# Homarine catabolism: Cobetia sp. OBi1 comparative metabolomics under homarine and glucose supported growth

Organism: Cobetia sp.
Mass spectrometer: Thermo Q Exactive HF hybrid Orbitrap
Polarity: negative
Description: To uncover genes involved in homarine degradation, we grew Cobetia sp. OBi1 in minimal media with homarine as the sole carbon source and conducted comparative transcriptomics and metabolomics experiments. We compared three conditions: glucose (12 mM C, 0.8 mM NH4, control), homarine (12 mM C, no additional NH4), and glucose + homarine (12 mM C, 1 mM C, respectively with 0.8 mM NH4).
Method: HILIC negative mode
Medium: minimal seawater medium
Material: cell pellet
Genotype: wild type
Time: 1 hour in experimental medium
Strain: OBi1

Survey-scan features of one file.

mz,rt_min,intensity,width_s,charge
210.931,8.71,1.4e6,50,-
134.894,8.71,1.1e6,95,-
169.833,8.71,4.2e5,45,-
209.934,8.71,3.7e5,39,-
61.987,8.75,2.7e6,12,-
286.912,8.78,5.4e5,48,-
167.836,8.80,3.7e5,45,-
107.035,8.83,6.1e5,9,-
132.056,8.83,4.0e5,9,1
145.051,8.83,3.2e5,8,-
136.891,8.86,3.7e5,93,-
312.909,8.86,3.4e5,37,1
83.024,8.88,8.9e5,28,-
330.919,8.91,6.1e5,32,-
94.924,8.96,7.9e5,45,-
282.084,9.14,2.1e6,16,-
287.070,9.14,6.9e5,14,1
323.046,9.19,7.6e5,15,-
318.061,9.20,2.1e6,16,1
83.024,9.22,7.0e5,8,1
87.971,9.24,3.4e5,13,-
94.924,9.34,8.6e5,4,-
83.024,9.34,6.7e5,10,-
92.927,9.36,1.2e6,81,-
87.971,9.39,4.4e5,10,-
94.924,9.40,8.0e5,4,-
159.077,9.42,8.7e6,18,1
195.054,9.42,7.1e5,16,-
246.057,9.45,4.2e5,80,-
141.066,9.46,5.5e7,15,1
177.043,9.46,1.4e7,15,1
213.020,9.46,1.8e6,14,1
142.063,9.46,3.9e5,17,-
89.968,9.48,3.6e5,21,-
83.024,9.49,6.1e5,13,-
94.924,9.51,8.4e5,18,-
80.974,9.51,3.9e5,39,-
80.964,9.51,3.5e5,26,-
112.998,9.56,3.6e5,312,-
61.987,9.57,8.2e6,48,-
72.942,9.62,4.7e6,33,-
248.052,9.62,4.7e5,53,-
70.945,9.63,5.7e6,32,-
195.976,9.63,7.6e5,22,-
193.979,9.63,5.7e5,21,-
197.973,9.63,3.7e5,23,-
140.975,9.65,9.8e5,18,-
74.939,9.65,9.4e5,34,-
142.972,9.66,9.3e5,20,-
87.971,9.66,8.4e5,19,-
89.969,9.66,5.7e5,10,-
125.945,9.66,3.1e5,14,-
98.973,9.71,3.8e5,69,-
201.088,9.71,3.3e5,18,1
134.864,9.73,6.7e5,85,-
184.007,9.73,3.8e5,157,-
80.964,9.73,3.4e5,4,-
96.969,9.74,4.5e7,71,-
98.966,9.74,1.7e7,71,-
83.024,9.74,6.1e5,12,-
132.867,9.78,9.9e5,88,-
94.924,9.83,7.7e5,11,-
97.972,9.83,5.3e5,75,-
330.919,9.83,4.3e5,11,1
286.912,9.84,5.6e5,24,-
245.043,9.86,5.3e6,10,1
175.061,9.88,4.6e6,11,1
215.032,9.88,2.5e6,10,1
160.061,9.88,1.9e6,6,1
130.956,9.88,7.9e5,31,-
142.050,9.88,3.2e5,6,-
208.934,9.89,3.8e6,10,-
210.931,9.89,1.6e6,10,-
209.934,9.89,4.1e5,10,-
169.833,9.91,7.1e5,7,-
167.836,9.91,5.6e5,8,-
171.831,9.91,3.7e5,7,-
123.901,9.95,4.4e5,5,-
123.901,10.05,4.8e5,105,-
118.050,10.07,1.1e6,14,1
109.040,10.14,4.1e5,24,-
128.031,10.19,1.3e6,16,1
61.987,10.21,2.6e6,14,-
166.054,10.21,6.4e5,47,-
172.957,10.23,3.5e6,36,-
173.957,10.23,4.0e5,33,1
154.947,10.24,9.7e5,36,-
232.924,10.26,4.5e5,42,-
116.927,10.39,4.8e5,43,-
115.003,10.39,4.8e5,15,1
215.032,10.49,2.6e6,12,1
143.034,10.51,5.6e5,12,1
344.183,10.51,3.1e5,9,1
359.120,10.53,6.0e5,10,1
242.052,10.53,4.9e5,14,-
61.987,10.56,2.5e6,11,-
107.035,10.59,6.5e5,6,-
132.056,10.59,3.9e5,6,-
195.050,10.61,3.2e7,12,1
65.013,10.61,3.7e5,4,-
399.095,10.64,1.3e6,10,-
80.964,10.64,9.5e5,60,-
391.110,10.64,9.0e5,7,1
88.039,10.67,1.2e6,5,-
398.099,10.67,3.1e5,9,-
463.131,10.69,6.0e6,11,1
471.116,10.69,5.4e5,15,1
61.987,10.72,2.6e6,6,-
289.054,10.72,7.5e5,15,1
135.944,10.72,6.9e5,54,-
267.072,10.74,1.6e8,13,1
237.061,10.74,6.4e5,23,1
91.058,10.74,5.2e5,10,-
61.115,10.74,3.3e5,24,-
535.152,10.75,2.0e7,13,1
61.996,10.75,8.4e5,7,-
557.134,10.75,4.9e5,18,-
61.001,10.77,6.2e5,19,-
107.035,10.79,7.8e5,4,-
241.012,10.79,3.4e5,11,-
109.040,10.80,6.8e5,6,-
132.056,10.80,4.8e5,6,-
91.029,10.82,4.5e5,6,-
145.061,10.83,1.1e7,13,1
127.050,10.83,5.8e5,13,-
128.034,10.85,6.3e5,28,-
142.050,10.87,1.9e6,9,1
447.136,10.87,6.7e5,10,1
98.060,10.87,4.1e5,10,-
118.050,10.87,3.7e5,14,-
165.019,10.90,2.0e6,9,1
121.028,10.90,6.7e5,12,1
441.038,10.91,4.7e5,8,1
101.023,10.94,1.1e6,21,1
325.125,10.94,4.5e5,10,1
87.008,10.94,3.9e5,51,-
61.987,10.96,3.4e6,8,-
80.964,10.96,1.5e6,150,-
71.013,10.96,1.4e6,23,1
96.976,10.96,1.3e6,40,-
89.023,10.96,1.1e6,26,-
158.007,10.96,5.7e5,723,1
242.052,10.96,4.6e5,14,-
215.074,10.96,3.5e5,247,-
215.032,10.97,2.6e6,7,1
76.969,10.97,1.4e6,129,-
179.055,10.97,1.2e6,25,1
161.045,10.97,6.8e5,21,-
107.035,10.97,6.6e5,23,-
359.120,10.97,4.7e5,9,1
132.056,10.97,4.1e5,23,-
93.033,10.97,3.8e5,423,-
210.059,10.97,3.7e5,17,-
208.934,10.97,3.6e5,6,-
205.159,10.97,3.2e5,286,-
94.979,10.99,3.6e7,133,-
113.023,10.99,1.2e6,21,1
109.040,10.99,6.9e5,22,-
65.013,10.99,3.2e5,6,-
337.125,11.00,9.8e5,12,1
157.061,11.02,2.5e7,13,1
95.979,11.02,1.9e6,131,-
331.027,11.07,6.6e5,15,1
135.944,11.08,7.1e5,72,-
116.927,11.13,4.9e5,29,-
173.957,11.13,4.1e5,15,1
353.060,11.14,1.3e6,23,1
662.102,11.16,4.6e5,12,1
172.957,11.17,4.1e6,15,-
154.947,11.17,1.1e6,16,-
104.034,11.17,5.6e5,10,-
232.924,11.17,3.6e5,11,-
83.024,11.22,1.1e6,108,-
188.056,11.28,1.1e7,9,1
144.066,11.28,3.9e5,8,-
214.048,11.33,9.6e6,12,1
361.102,11.39,3.5e5,10,1
96.976,11.40,8.9e5,8,-
306.077,11.40,8.6e5,13,-
255.233,11.40,5.0e5,359,-
147.042,11.42,6.4e5,13,-
61.001,11.44,6.3e5,18,-
146.045,11.47,1.7e8,14,1
128.034,11.47,1.9e7,15,1
102.055,11.47,1.8e7,14,1
315.081,11.47,1.2e6,16,1
168.027,11.47,1.0e6,18,-
293.099,11.47,4.9e5,13,-
353.149,11.54,2.4e6,15,-
500.202,11.54,1.7e6,11,-
96.976,11.54,7.6e5,6,-
352.146,11.54,3.1e5,15,-
61.001,11.56,3.4e5,22,-
320.011,11.57,5.5e5,28,1
78.958,11.62,3.3e5,15,-
217.083,11.64,7.3e5,17,-
218.067,11.65,1.9e6,11,1
200.056,11.65,9.1e5,11,-
110.984,11.65,7.6e5,14,-
61.987,11.70,2.0e6,7,-
